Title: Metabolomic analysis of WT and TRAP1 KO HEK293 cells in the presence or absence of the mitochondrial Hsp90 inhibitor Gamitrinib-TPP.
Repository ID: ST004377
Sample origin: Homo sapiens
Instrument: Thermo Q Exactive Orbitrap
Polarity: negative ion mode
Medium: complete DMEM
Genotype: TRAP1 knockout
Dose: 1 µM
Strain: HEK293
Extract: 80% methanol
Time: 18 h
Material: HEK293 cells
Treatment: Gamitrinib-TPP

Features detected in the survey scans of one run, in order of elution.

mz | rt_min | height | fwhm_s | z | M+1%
239.035 | 12.57 | 1.0e5 | 9 | - | -
839.111 | 12.57 | 8.9e4 | 9 | - | -
261.109 | 12.57 | 8.2e4 | 10 | - | -
294.083 | 12.57 | 7.1e4 | 11 | - | -
861.093 | 12.57 | 6.1e4 | 6 | - | -
396.017 | 12.57 | 5.1e4 | 10 | - | -
659.046 | 12.57 | 5.1e4 | 10 | - | -
461.972 | 12.57 | 5.0e4 | 9 | - | -
327.999 | 12.57 | 4.0e4 | 16 | - | -
476.075 | 12.57 | 3.7e4 | 5 | - | -
141.013 | 12.57 | 2.5e4 | 10 | - | -
208.935 | 12.59 | 2.3e5 | 9 | - | -
420.934 | 12.59 | 2.1e5 | 8 | 1 | 21
402.923 | 12.59 | 1.5e5 | 9 | - | -
336.899 | 12.59 | 1.1e5 | 6 | - | -
210.932 | 12.59 | 1.0e5 | 8 | - | -
325.945 | 12.59 | 9.1e4 | 9 | - | -
193.035 | 12.59 | 8.1e4 | 9 | - | -
448.004 | 12.59 | 7.6e4 | 9 | - | -
247.968 | 12.59 | 7.4e4 | 8 | - | -
326.942 | 12.59 | 6.5e4 | 8 | - | -
204.051 | 12.59 | 6.4e4 | 11 | - | -
307.151 | 12.59 | 5.2e4 | 16 | - | -
154.995 | 12.59 | 3.4e4 | 20 | - | -
644.036 | 12.59 | 2.8e4 | 5 | - | -
497.102 | 12.61 | 2.5e5 | 9 | 1 | 22
95.976 | 12.61 | 1.7e5 | 19 | - | -
306.989 | 12.61 | 1.5e5 | 5 | - | -
269.941 | 12.61 | 1.3e5 | 9 | - | -
194.013 | 12.61 | 1.2e5 | 10 | - | -
246.073 | 12.61 | 1.1e5 | 10 | - | -
272.883 | 12.61 | 1.0e5 | 11 | - | -
219.062 | 12.61 | 9.8e4 | 9 | - | -
351.969 | 12.61 | 9.7e4 | 19 | - | -
195.906 | 12.61 | 7.8e4 | 10 | - | -
325.184 | 12.61 | 7.7e4 | 15 | - | -
363.983 | 12.61 | 7.6e4 | 8 | - | -
159.030 | 12.61 | 7.5e4 | 18 | - | -
270.968 | 12.61 | 4.9e4 | 5 | - | -
498.911 | 12.61 | 4.7e4 | 5 | - | -
265.148 | 12.61 | 4.0e4 | 18 | - | -
310.902 | 12.61 | 3.8e4 | 6 | - | -
339.200 | 12.61 | 3.8e4 | 15 | - | -
202.036 | 12.61 | 3.7e4 | 8 | - | -
113.061 | 12.61 | 2.9e4 | 8 | - | -
95.980 | 12.61 | 2.8e4 | 18 | - | -
119.039 | 12.61 | 2.8e4 | 10 | - | -
187.025 | 12.61 | 2.6e4 | 9 | - | -
159.103 | 12.61 | 2.4e4 | 9 | - | -
348.912 | 12.63 | 2.7e5 | 5 | - | -
329.988 | 12.63 | 1.6e5 | 9 | - | -
253.924 | 12.63 | 1.4e5 | 5 | - | -
231.028 | 12.63 | 1.2e5 | 11 | - | -
408.879 | 12.63 | 1.1e5 | 5 | - | -
260.976 | 12.63 | 1.0e5 | 6 | - | -
684.061 | 12.63 | 9.6e4 | 10 | - | -
235.913 | 12.63 | 8.6e4 | 6 | - | -
241.060 | 12.63 | 8.3e4 | 13 | - | -
270.935 | 12.63 | 7.7e4 | 5 | - | -
367.972 | 12.63 | 7.6e4 | 5 | - | -
360.016 | 12.63 | 7.0e4 | 6 | - | -
176.951 | 12.63 | 5.8e4 | 14 | - | -
485.102 | 12.63 | 4.1e4 | 19 | - | -
173.009 | 12.63 | 3.9e4 | 12 | - | -
308.006 | 12.65 | 2.7e5 | 8 | - | -
272.924 | 12.65 | 1.6e5 | 4 | - | -
315.879 | 12.65 | 1.4e5 | 6 | - | -
274.873 | 12.65 | 1.2e5 | 5 | - | -
726.043 | 12.65 | 1.1e5 | 5 | - | -
481.090 | 12.65 | 8.8e4 | 8 | - | -
390.869 | 12.65 | 8.2e4 | 5 | - | -
356.862 | 12.65 | 8.1e4 | 5 | - | -
298.932 | 12.65 | 8.1e4 | 5 | - | -
224.024 | 12.65 | 7.0e4 | 15 | - | -
525.941 | 12.65 | 7.0e4 | 5 | - | -
166.015 | 12.65 | 6.9e4 | 29 | - | -
406.902 | 12.65 | 6.4e4 | 9 | - | -
156.936 | 12.65 | 3.1e4 | 12 | - | -
352.890 | 12.67 | 2.9e5 | 5 | - | -
405.983 | 12.67 | 2.0e5 | 8 | - | -
336.887 | 12.67 | 1.9e5 | 5 | - | -
392.858 | 12.67 | 1.7e5 | 5 | - | -
255.913 | 12.67 | 1.7e5 | 5 | - | -
332.891 | 12.67 | 1.5e5 | 5 | - | -
523.999 | 12.67 | 1.2e5 | 8 | - | -
296.869 | 12.67 | 1.2e5 | 5 | - | -
256.910 | 12.67 | 1.2e5 | 5 | - | -
112.052 | 12.67 | 9.2e4 | 59 | - | -
454.839 | 12.67 | 8.6e4 | 5 | - | -
272.018 | 12.67 | 7.7e4 | 5 | - | -
503.960 | 12.67 | 6.1e4 | 5 | - | -
296.895 | 12.67 | 4.9e4 | 56 | - | -
329.005 | 12.67 | 4.4e4 | 6 | - | -
133.992 | 12.67 | 2.3e4 | 20 | - | -
364.945 | 12.70 | 1.5e5 | 6 | - | -
154.975 | 12.70 | 6.4e4 | 10 | - | -
704.061 | 12.70 | 6.1e4 | 6 | - | -
261.029 | 12.70 | 4.9e4 | 15 | - | -
252.019 | 12.70 | 3.7e4 | 10 | - | -
156.042 | 12.70 | 3.3e4 | 23 | - | -
128.072 | 12.70 | 2.7e4 | 11 | - | -
84.009 | 12.70 | 2.5e4 | 32 | - | -
326.989 | 12.72 | 2.8e5 | 13 | - | -
193.953 | 12.72 | 2.4e5 | 39 | - | -
402.995 | 12.72 | 1.7e5 | 5 | - | -
176.926 | 12.72 | 1.0e5 | 17 | - | -
154.928 | 12.72 | 9.3e4 | 122 | - | -
192.023 | 12.72 | 3.2e4 | 23 | - | -
139.040 | 12.72 | 2.6e4 | 12 | - | -
96.944 | 12.74 | 2.0e5 | 10 | - | -
244.982 | 12.74 | 7.6e4 | 149 | - | -
245.007 | 12.74 | 6.5e4 | 17 | - | -
135.031 | 12.74 | 6.3e4 | 88 | - | -
397.890 | 12.74 | 4.6e4 | 9 | - | -
409.146 | 12.74 | 4.0e4 | 6 | - | -
130.059 | 12.74 | 3.5e4 | 30 | - | -
93.009 | 12.74 | 3.0e4 | 10 | - | -
140.977 | 12.76 | 2.9e5 | 12 | - | -
124.040 | 12.76 | 2.0e5 | 485 | - | -
608.839 | 12.76 | 1.6e5 | 28 | - | -
99.009 | 12.76 | 1.4e5 | 479 | - | -
177.940 | 12.76 | 7.1e4 | 21 | - | -
404.053 | 12.76 | 5.5e4 | 14 | - | -
94.030 | 12.76 | 4.8e4 | 31 | - | -
316.869 | 12.76 | 3.3e4 | 17 | - | -
73.030 | 12.78 | 2.4e5 | 216 | - | -
176.928 | 12.78 | 1.9e5 | 19 | - | -
195.019 | 12.78 | 1.4e5 | 14 | - | -
292.906 | 12.78 | 1.4e5 | 23 | - | -
232.902 | 12.78 | 1.1e5 | 53 | - | -
496.863 | 12.78 | 7.9e4 | 17 | - | -
171.139 | 12.78 | 6.9e4 | 278 | - | -
89.007 | 12.78 | 6.8e4 | 41 | - | -
209.013 | 12.78 | 6.0e4 | 24 | - | -
214.996 | 12.78 | 5.9e4 | 12 | - | -
176.997 | 12.78 | 4.4e4 | 8 | - | -
255.233 | 12.80 | 2.3e5 | 405 | - | -
586.857 | 12.80 | 1.9e5 | 15 | - | -
189.052 | 12.80 | 1.8e5 | 19 | - | -
706.822 | 12.80 | 8.3e4 | 25 | - | -
178.884 | 12.80 | 7.0e4 | 36 | - | -
136.015 | 12.80 | 4.8e4 | 28 | - | -
288.998 | 12.80 | 4.3e4 | 15 | - | -
316.910 | 12.80 | 4.0e4 | 48 | - | -
218.941 | 12.80 | 3.6e4 | 8 | - | -
398.886 | 12.82 | 1.7e5 | 14 | - | -
652.762 | 12.82 | 1.3e5 | 25 | - | -
392.905 | 12.82 | 7.4e4 | 21 | - | -
538.819 | 12.82 | 5.9e4 | 27 | - | -
154.051 | 12.82 | 5.5e4 | 395 | - | -
526.833 | 12.82 | 5.3e4 | 38 | - | -
73.233 | 12.82 | 5.0e4 | 22 | - | -
308.058 | 12.82 | 5.0e4 | 23 | - | -
146.028 | 12.82 | 4.8e4 | 22 | - | -
385.973 | 12.82 | 4.1e4 | 19 | - | -
806.767 | 12.82 | 4.0e4 | 12 | - | -
826.784 | 12.82 | 3.7e4 | 25 | - | -
96.994 | 12.85 | 1.5e5 | 6 | - | -
684.840 | 12.85 | 8.3e4 | 13 | - | -
139.980 | 12.85 | 8.1e4 | 21 | - | -
164.957 | 12.85 | 5.8e4 | 43 | - | -
554.781 | 12.85 | 5.0e4 | 18 | - | -
489.994 | 12.85 | 4.8e4 | 17 | - | -
198.893 | 12.85 | 4.1e4 | 38 | - | -
194.959 | 12.87 | 1.8e5 | 21 | - | -
96.945 | 12.87 | 1.6e5 | 26 | - | -
86.025 | 12.87 | 1.6e5 | 490 | - | -
612.807 | 12.87 | 7.0e4 | 14 | - | -
176.947 | 12.87 | 4.6e4 | 25 | - | -
176.875 | 12.87 | 4.4e4 | 9 | - | -
167.046 | 12.87 | 3.6e4 | 9 | - | -
216.013 | 12.87 | 3.5e4 | 14 | - | -
180.977 | 12.87 | 3.5e4 | 19 | - | -
804.803 | 12.87 | 3.5e4 | 18 | - | -
782.820 | 12.87 | 3.5e4 | 12 | - | -
535.786 | 12.87 | 3.2e4 | 10 | - | -
194.932 | 12.89 | 1.0e5 | 13 | - | -
260.026 | 12.89 | 8.4e4 | 21 | - | -
160.025 | 12.89 | 7.4e4 | 19 | - | -
828.749 | 12.89 | 4.9e4 | 9 | - | -
96.987 | 12.89 | 4.5e4 | 116 | - | -
750.745 | 12.89 | 4.0e4 | 15 | - | -
142.975 | 12.89 | 3.9e4 | 30 | - | -
182.046 | 12.89 | 3.3e4 | 9 | - | -
176.922 | 12.89 | 3.2e4 | 14 | - | -
189.041 | 12.89 | 2.4e4 | 15 | - | -
197.895 | 12.91 | 1.3e5 | 35 | - | -
454.977 | 12.91 | 9.9e4 | 21 | - | -
129.092 | 12.91 | 7.9e4 | 487 | - | -
145.014 | 12.91 | 7.3e4 | 5 | - | -
194.901 | 12.91 | 6.7e4 | 34 | - | -
257.176 | 12.91 | 6.6e4 | 282 | - | -
423.161 | 12.91 | 4.6e4 | 51 | - | -
176.999 | 12.91 | 4.6e4 | 22 | - | -
274.913 | 12.91 | 4.2e4 | 26 | - | -
175.025 | 12.91 | 4.1e4 | 25 | - | -
154.026 | 12.91 | 3.7e4 | 23 | - | -
159.965 | 12.91 | 3.7e4 | 21 | - | -
708.786 | 12.91 | 2.9e4 | 12 | - | -
124.991 | 12.93 | 5.6e4 | 51 | - | -
185.082 | 12.93 | 4.7e4 | 101 | - | -
194.988 | 12.93 | 4.0e4 | 54 | - | -
156.925 | 12.93 | 3.5e4 | 38 | - | -
90.010 | 12.93 | 2.5e4 | 14 | - | -
437.177 | 12.93 | 2.5e4 | 8 | - | -
135.045 | 12.95 | 1.3e5 | 21 | - | -
428.857 | 12.95 | 1.2e5 | 40 | - | -
414.886 | 12.95 | 5.3e4 | 23 | - | -
179.976 | 12.95 | 4.8e4 | 22 | - | -
121.039 | 12.95 | 4.5e4 | 153 | - | -
244.985 | 12.95 | 3.3e4 | 12 | - | -
359.004 | 12.95 | 2.7e4 | 9 | - | -
632.787 | 12.98 | 1.2e5 | 40 | - | -
560.803 | 12.98 | 4.0e4 | 5 | - | -
122.966 | 12.98 | 3.1e4 | 21 | - | -
221.066 | 12.98 | 2.9e4 | 34 | - | -
149.061 | 12.98 | 2.9e4 | 38 | - | -
164.952 | 12.98 | 2.3e4 | 9 | - | -
96.983 | 13.00 | 4.7e4 | 6 | - | -
151.051 | 13.00 | 4.1e4 | 77 | - | -
159.103 | 13.00 | 3.1e4 | 13 | - | -
478.921 | 13.00 | 2.8e4 | 6 | - | -
187.002 | 13.00 | 2.8e4 | 23 | - | -
158.989 | 13.00 | 2.8e4 | 14 | - | -
624.812 | 13.00 | 2.7e4 | 23 | - | -
574.937 | 13.00 | 2.5e4 | 10 | - | -
633.767 | 13.00 | 2.5e4 | 12 | - | -
195.016 | 13.02 | 5.8e4 | 18 | - | -
142.026 | 13.02 | 4.4e4 | 14 | - | -
289.116 | 13.02 | 4.3e4 | 10 | - | -
117.031 | 13.02 | 2.7e4 | 16 | - | -
194.977 | 13.02 | 2.7e4 | 8 | - | -
150.002 | 13.04 | 8.2e4 | 434 | - | -
358.003 | 13.04 | 4.5e4 | 18 | - | -
96.976 | 13.04 | 4.1e4 | 39 | - | -
96.978 | 13.04 | 4.0e4 | 43 | - | -
674.745 | 13.04 | 3.5e4 | 17 | - | -
168.067 | 13.04 | 2.2e4 | 13 | - | -
156.013 | 13.06 | 2.7e4 | 66 | - | -
692.770 | 13.06 | 2.3e4 | 12 | - | -
330.880 | 13.08 | 9.1e4 | 49 | - | -
134.036 | 13.08 | 8.2e4 | 17 | - | -
572.792 | 13.08 | 7.8e4 | 41 | - | -
730.768 | 13.08 | 6.4e4 | 32 | - | -
150.020 | 13.08 | 2.7e4 | 16 | - | -
165.041 | 13.08 | 2.5e4 | 12 | - | -
238.981 | 13.08 | 2.5e4 | 26 | - | -
96.973 | 13.10 | 2.8e5 | 10 | - | -
654.769 | 13.10 | 4.0e4 | 42 | - | -
474.813 | 13.13 | 1.4e5 | 31 | - | -
436.828 | 13.13 | 7.0e4 | 45 | - | -
365.120 | 13.13 | 6.9e4 | 13 | - | -
102.028 | 13.13 | 5.7e4 | 53 | - | -
728.804 | 13.13 | 4.7e4 | 32 | - | -
289.033 | 13.15 | 2.3e5 | 17 | - | -
534.805 | 13.15 | 1.9e5 | 47 | - | -
387.010 | 13.15 | 9.7e4 | 17 | - | -
630.824 | 13.15 | 9.5e4 | 45 | - | -
197.012 | 13.15 | 3.8e4 | 23 | - | -
457.857 | 13.15 | 2.8e4 | 26 | - | -
166.051 | 13.15 | 2.5e4 | 18 | - | -
432.857 | 13.17 | 2.3e5 | 44 | - | -
335.879 | 13.17 | 9.9e4 | 30 | - | -
458.853 | 13.17 | 9.5e4 | 35 | - | -
162.956 | 13.17 | 4.2e4 | 34 | - | -
163.040 | 13.17 | 3.8e4 | 231 | - | -
752.753 | 13.17 | 3.8e4 | 21 | - | -
111.031 | 13.17 | 3.2e4 | 23 | - | -
134.025 | 13.17 | 2.9e4 | 42 | - | -
207.051 | 13.17 | 2.4e4 | 20 | - | -
205.072 | 13.17 | 2.4e4 | 9 | - | -
103.004 | 13.19 | 1.6e5 | 31 | - | -
172.025 | 13.19 | 5.4e4 | 20 | - | -
492.823 | 13.19 | 3.9e4 | 38 | - | -
360.876 | 13.19 | 3.0e4 | 34 | - | -
154.062 | 13.19 | 2.8e4 | 31 | - | -
161.036 | 13.19 | 2.6e4 | 32 | - | -
534.780 | 13.19 | 2.5e4 | 23 | - | -
242.991 | 13.21 | 2.5e5 | 16 | - | -
284.947 | 13.21 | 1.4e5 | 12 | - | -
336.876 | 13.21 | 5.6e4 | 30 | - | -
198.959 | 13.21 | 2.9e4 | 18 | - | -
352.890 | 13.24 | 2.9e5 | 49 | - | -
194.997 | 13.24 | 5.6e4 | 34 | - | -
396.843 | 13.24 | 3.4e4 | 43 | - | -
155.010 | 13.24 | 2.9e4 | 12 | - | -
219.175 | 13.24 | 2.9e4 | 21 | - | -
430.867 | 13.24 | 2.9e4 | 21 | - | -
173.046 | 13.24 | 2.8e4 | 25 | - | -
354.839 | 13.24 | 2.7e4 | 20 | - | -
135.045 | 13.26 | 1.2e5 | 14 | - | -
132.955 | 13.26 | 3.2e4 | 22 | - | -
303.066 | 13.26 | 3.0e4 | 12 | - | -
141.023 | 13.26 | 3.0e4 | 20 | - | -
241.060 | 13.28 | 9.0e4 | 45 | - | -
378.887 | 13.28 | 4.9e4 | 38 | - | -
145.087 | 13.28 | 3.8e4 | 69 | - | -
548.815 | 13.28 | 3.6e4 | 33 | - | -
556.789 | 13.28 | 2.4e4 | 13 | - | -
480.982 | 13.30 | 1.9e5 | 18 | - | -
532.842 | 13.30 | 1.7e5 | 33 | - | -
454.839 | 13.30 | 1.3e5 | 26 | - | -
406.076 | 13.30 | 1.3e5 | 13 | - | -
450.838 | 13.30 | 4.6e4 | 23 | - | -
118.041 | 13.30 | 2.9e4 | 23 | - | -
188.057 | 13.30 | 2.8e4 | 12 | - | -
308.099 | 13.32 | 2.3e5 | 14 | - | -
574.800 | 13.32 | 5.5e4 | 17 | - | -
498.846 | 13.32 | 4.4e4 | 30 | - | -
652.806 | 13.32 | 3.9e4 | 23 | - | -
338.989 | 13.32 | 3.5e4 | 18 | - | -
280.983 | 13.32 | 2.6e4 | 13 | - | -
119.039 | 13.32 | 2.6e4 | 12 | - | -
300.909 | 13.32 | 2.3e4 | 17 | - | -
434.864 | 13.34 | 2.4e5 | 30 | - | -
352.914 | 13.34 | 8.4e4 | 16 | - | -
281.979 | 13.34 | 7.0e4 | 17 | - | -
554.826 | 13.34 | 6.4e4 | 30 | - | -
139.040 | 13.34 | 3.4e4 | 219 | - | -
237.981 | 13.34 | 3.1e4 | 13 | - | -
117.031 | 13.34 | 2.9e4 | 16 | - | -
518.820 | 13.34 | 2.7e4 | 17 | - | -
162.031 | 13.34 | 2.4e4 | 9 | - | -
133.008 | 13.37 | 1.7e5 | 14 | - | -
252.973 | 13.37 | 5.9e4 | 17 | - | -
173.009 | 13.37 | 4.9e4 | 27 | - | -
457.158 | 13.37 | 3.4e4 | 9 | - | -
480.835 | 13.37 | 2.8e4 | 13 | - | -
308.969 | 13.39 | 1.5e5 | 18 | - | -
356.862 | 13.39 | 1.0e5 | 25 | - | -
275.022 | 13.39 | 5.4e4 | 9 | - | -
241.012 | 13.39 | 4.8e4 | 16 | - | -
139.999 | 13.39 | 2.8e4 | 36 | - | -
155.010 | 13.39 | 2.6e4 | 8 | - | -
154.026 | 13.39 | 2.5e4 | 18 | - | -
351.105 | 13.41 | 1.4e5 | 16 | - | -
238.977 | 13.41 | 1.3e5 | 16 | - | -
358.869 | 13.41 | 2.9e4 | 13 | - | -
254.936 | 13.43 | 9.2e4 | 18 | - | -
449.082 | 13.43 | 4.2e4 | 14 | - | -
216.013 | 13.43 | 3.3e4 | 23 | - | -
303.012 | 13.45 | 5.1e4 | 14 | - | -
144.981 | 13.45 | 3.0e4 | 30 | - | -
314.966 | 13.47 | 2.2e5 | 15 | - | -
71.014 | 13.47 | 1.6e5 | 21 | - | -
394.931 | 13.47 | 1.2e5 | 15 | - | -
132.974 | 13.47 | 8.4e4 | 18 | - | -
167.002 | 13.47 | 5.6e4 | 23 | - | -
476.821 | 13.47 | 5.0e4 | 27 | - | -
140.994 | 13.47 | 2.8e4 | 9 | - | -
129.970 | 13.47 | 2.7e4 | 22 | - | -
315.958 | 13.50 | 1.1e5 | 15 | - | -
319.044 | 13.50 | 6.8e4 | 27 | - | -
349.054 | 13.50 | 4.7e4 | 23 | - | -
685.016 | 13.50 | 3.4e4 | 9 | - | -
120.032 | 13.50 | 2.8e4 | 45 | - | -
282.958 | 13.50 | 2.6e4 | 9 | - | -
128.031 | 13.50 | 2.2e4 | 33 | - | -
235.992 | 13.52 | 1.0e5 | 19 | - | -
392.943 | 13.52 | 5.9e4 | 15 | - | -
393.045 | 13.52 | 3.9e4 | 8 | - | -
393.935 | 13.52 | 3.3e4 | 10 | - | -
233.155 | 13.52 | 3.2e4 | 371 | - | -
133.052 | 13.52 | 2.8e4 | 25 | - | -
210.008 | 13.54 | 2.4e5 | 15 | - | -
701.952 | 13.54 | 6.5e4 | 17 | - | -
313.969 | 13.54 | 5.2e4 | 17 | - | -
454.977 | 13.54 | 5.2e4 | 13 | - | -
91.030 | 13.54 | 4.6e4 | 61 | - | -
97.029 | 13.54 | 4.0e4 | 68 | - | -
587.033 | 13.54 | 3.6e4 | 10 | - | -
312.823 | 13.54 | 3.3e4 | 35 | - | -
362.051 | 13.54 | 3.0e4 | 6 | - | -
723.935 | 13.56 | 1.4e5 | 18 | - | -
281.464 | 13.56 | 9.5e4 | 17 | - | -
246.968 | 13.56 | 8.0e4 | 14 | - | -
326.935 | 13.56 | 6.0e4 | 18 | - | -
324.946 | 13.56 | 3.0e4 | 12 | - | -
294.484 | 13.58 | 1.2e5 | 15 | - | -
301.475 | 13.58 | 1.1e5 | 15 | - | -
166.975 | 13.58 | 5.5e4 | 17 | - | -
535.038 | 13.58 | 4.9e4 | 18 | - | -
282.462 | 13.58 | 4.3e4 | 13 | - | -
476.958 | 13.58 | 3.9e4 | 10 | - | -
361.452 | 13.58 | 3.1e4 | 10 | - | -
171.041 | 13.58 | 3.0e4 | 326 | - | -
264.474 | 13.60 | 2.5e5 | 15 | - | -
312.464 | 13.60 | 2.2e5 | 17 | 2 | 26
311.470 | 13.60 | 1.5e5 | 17 | 2 | 28
174.993 | 13.60 | 8.8e4 | 23 | - | -
647.935 | 13.60 | 8.6e4 | 21 | - | -
745.916 | 13.60 | 7.4e4 | 21 | - | -
609.967 | 13.60 | 5.4e4 | 18 | - | -
146.010 | 13.60 | 5.3e4 | 17 | - | -
126.500 | 13.60 | 4.6e4 | 13 | - | -
543.945 | 13.60 | 4.0e4 | 18 | - | -
821.914 | 13.60 | 3.7e4 | 10 | - | -
398.956 | 13.60 | 3.0e4 | 9 | - | -
190.015 | 13.60 | 2.9e4 | 61 | - | -
201.026 | 13.62 | 1.8e5 | 334 | - | -
